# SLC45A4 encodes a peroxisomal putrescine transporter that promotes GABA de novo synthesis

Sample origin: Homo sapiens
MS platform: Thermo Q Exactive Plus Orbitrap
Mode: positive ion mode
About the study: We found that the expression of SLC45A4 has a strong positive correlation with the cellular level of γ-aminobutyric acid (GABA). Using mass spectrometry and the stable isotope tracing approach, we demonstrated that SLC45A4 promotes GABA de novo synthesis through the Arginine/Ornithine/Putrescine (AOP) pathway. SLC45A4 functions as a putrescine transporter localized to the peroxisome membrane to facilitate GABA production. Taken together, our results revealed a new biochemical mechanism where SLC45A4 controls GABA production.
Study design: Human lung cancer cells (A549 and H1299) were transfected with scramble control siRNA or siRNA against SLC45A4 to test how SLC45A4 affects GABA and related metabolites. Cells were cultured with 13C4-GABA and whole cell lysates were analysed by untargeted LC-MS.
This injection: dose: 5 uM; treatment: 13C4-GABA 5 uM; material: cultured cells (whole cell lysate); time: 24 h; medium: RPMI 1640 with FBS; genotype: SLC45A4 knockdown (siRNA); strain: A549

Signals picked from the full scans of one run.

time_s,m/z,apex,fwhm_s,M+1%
79,434.312,9.1e5,9,-
79,766.570,6.3e5,5,53
79,804.550,5.4e5,5,55
79,748.526,3.9e5,5,-
79,786.598,5.9e6,5,49
79,784.582,2.7e6,5,47
79,810.598,2.3e6,5,47
79,750.541,1.0e6,5,45
79,766.535,1.0e6,5,56
79,304.299,9.9e5,5,25
79,744.588,7.5e5,5,51
79,752.556,7.1e5,5,46
79,716.557,3.6e5,5,40
79,794.565,3.4e5,5,64
79,720.587,3.4e5,5,46
79,742.534,3.2e5,5,-
80,760.583,1.7e7,5,46
80,732.552,1.2e7,4,46
80,758.568,8.0e6,5,48
80,782.567,5.4e6,5,47
80,734.567,4.7e6,5,-
80,724.526,2.3e6,4,45
80,768.550,2.1e6,5,49
80,730.537,2.1e6,4,45
80,746.567,1.9e6,5,46
80,707.540,1.8e6,4,24
80,756.551,1.6e6,5,47
80,754.535,1.5e6,5,51
80,780.551,1.5e6,5,49
80,718.536,9.9e5,4,-
80,772.583,8.9e5,5,53
80,746.603,8.6e5,5,48
80,718.572,8.1e5,5,43
80,768.587,7.4e5,5,51
80,774.598,5.9e5,5,50
80,736.574,5.2e5,5,-
80,740.520,5.0e5,5,47
80,796.580,3.2e5,5,-
80,704.521,1.5e6,4,47
80,744.552,1.5e6,4,47
80,728.519,6.0e5,5,44
80,716.521,3.9e5,4,-
81,735.571,1.9e6,5,-
81,720.551,6.9e5,4,42
81,763.597,5.6e5,5,-
81,678.506,5.2e5,4,46
81,719.540,4.2e5,4,-
81,706.537,4.0e6,4,-
83,327.349,2.6e6,6,45
83,703.573,2.2e6,4,42
83,199.039,6.2e5,28,-
83,725.555,3.7e5,4,43
85,168.154,8.7e5,4,19
85,240.180,3.2e5,21,-
86,195.624,3.6e5,4,33
86,215.125,6.0e5,6,13
86,223.008,5.8e5,18,-
86,141.005,5.6e5,21,-
87,222.004,9.0e6,18,-
87,344.984,1.8e6,14,-
87,420.970,1.1e6,16,12
87,174.149,1.1e6,14,11
87,379.993,5.6e5,17,12
87,147.168,5.5e5,14,-
87,187.191,4.6e5,14,10
87,122.081,4.6e5,20,-
88,262.981,6.5e6,16,7
88,158.012,1.3e6,28,5
88,339.017,6.8e5,18,12
88,198.989,6.6e5,20,-
88,426.987,5.6e5,13,11
88,159.185,3.9e5,15,-
88,165.051,4.1e6,27,12
88,203.223,2.8e6,12,11
88,100.112,1.6e6,17,-
88,217.104,6.1e5,11,10
88,107.120,3.0e5,13,-
88,146.165,7.4e6,14,-
88,180.978,5.2e6,17,-
88,166.667,4.3e6,14,20
88,338.967,1.5e6,17,9
88,297.990,1.4e6,18,9
88,98.976,9.4e5,20,-
88,114.128,9.1e5,14,8
88,502.973,4.1e5,13,-
88,124.024,3.1e5,22,-
88,231.254,3.0e5,11,-
89,302.973,4.4e5,20,-
90,247.003,7.8e5,19,12
90,329.006,2.9e5,19,18
90,173.078,8.9e5,13,-
90,200.023,8.8e6,18,-
90,241.049,4.6e6,19,-
90,206.027,7.0e5,21,-
90,167.048,5.9e5,26,8
91,158.996,5.6e5,15,-
91,129.139,4.3e5,13,-
91,146.117,2.9e5,23,-
92,225.071,5.8e5,17,11
92,242.052,4.3e5,18,-
92,184.045,7.4e5,17,-
92,218.033,6.3e5,22,7
92,201.026,5.9e5,17,-
93,260.044,5.3e5,14,10
94,175.001,3.8e5,20,-
99,144.982,1.1e6,38,5
104,111.092,3.1e5,38,-
105,571.931,4.8e5,12,20
109,537.878,2.8e5,12,-
110,554.904,7.3e5,12,-
123,163.075,6.8e5,95,-
123,107.967,5.1e5,10,-
123,322.185,3.9e5,13,17
123,184.003,3.3e5,11,-
123,332.148,3.0e5,92,-
123,284.185,2.8e5,15,-
124,406.279,1.9e6,13,21
124,360.180,7.4e5,21,22
124,238.201,5.3e5,8,11
124,388.211,4.7e5,14,23
124,431.383,3.0e5,11,28
124,193.143,7.8e5,13,10
124,251.185,7.1e5,18,13
124,343.153,3.8e5,89,-
124,210.170,3.4e5,12,9
124,288.289,3.3e5,8,19
124,114.091,3.5e6,14,7
124,239.127,6.6e5,96,15
124,277.128,5.2e5,33,14
124,294.154,3.9e5,27,-
125,378.248,2.5e6,30,20
125,361.221,1.6e6,26,17
125,204.995,1.1e6,30,8
125,208.990,4.5e5,28,-
126,724.526,1.3e6,5,45
126,752.557,5.0e5,5,-
126,720.551,6.6e5,5,41
126,332.330,4.6e5,4,-
126,496.339,3.6e5,4,27
126,732.552,8.9e6,4,45
126,758.568,5.5e6,4,47
126,706.537,3.7e6,4,40
126,808.583,1.5e6,5,49
126,810.598,1.5e6,4,44
126,730.537,1.4e6,4,44
126,768.551,1.4e6,5,47
126,744.552,1.2e6,4,43
126,313.333,9.7e5,4,45
126,625.659,8.8e5,5,45
126,718.536,8.0e5,4,42
126,701.558,7.7e5,4,40
126,718.573,7.7e5,5,50
126,772.583,7.0e5,5,46
126,200.201,6.8e5,4,11
126,675.542,6.3e5,4,41
126,304.299,6.3e5,4,23
126,766.536,6.2e5,5,53
126,774.598,6.1e5,5,56
126,750.541,5.6e5,5,50
126,716.686,5.1e5,4,49
126,806.567,5.1e5,4,49
126,342.354,5.0e5,5,49
126,530.287,5.0e5,3,27
126,780.551,4.9e5,5,49
126,836.614,4.5e5,4,50
126,219.174,4.5e5,4,17
126,678.506,4.3e5,4,46
126,834.598,4.1e5,4,51
126,152.107,2.9e5,5,-
126,740.521,2.9e5,4,-
126,639.675,2.9e5,4,46
126,228.232,2.9e5,11,-
127,760.583,1.6e7,5,47
127,703.573,9.4e6,4,43
127,734.567,5.0e6,5,43
127,786.599,4.8e6,4,50
127,782.567,2.8e6,5,44
127,788.613,2.4e6,5,46
127,784.582,1.9e6,5,47
127,746.567,1.6e6,5,46
127,704.523,1.2e6,4,39
127,746.604,1.0e6,5,47
127,904.589,9.2e5,5,58
127,713.712,9.0e5,4,54
127,756.552,8.9e5,5,48
127,130.159,7.9e5,4,8
127,744.588,7.3e5,4,43
127,813.682,6.8e5,4,54
127,123.055,5.6e5,5,-
127,344.329,5.4e5,5,60
127,720.588,5.0e5,5,45
127,766.571,4.4e5,4,41
127,689.558,3.9e5,4,33
127,811.665,3.6e5,4,55
127,320.341,3.6e5,3,45
127,731.605,3.2e5,4,-
127,327.349,2.1e7,5,44
127,195.122,1.2e6,8,10
127,768.587,4.7e5,5,51
127,138.091,4.0e5,4,-
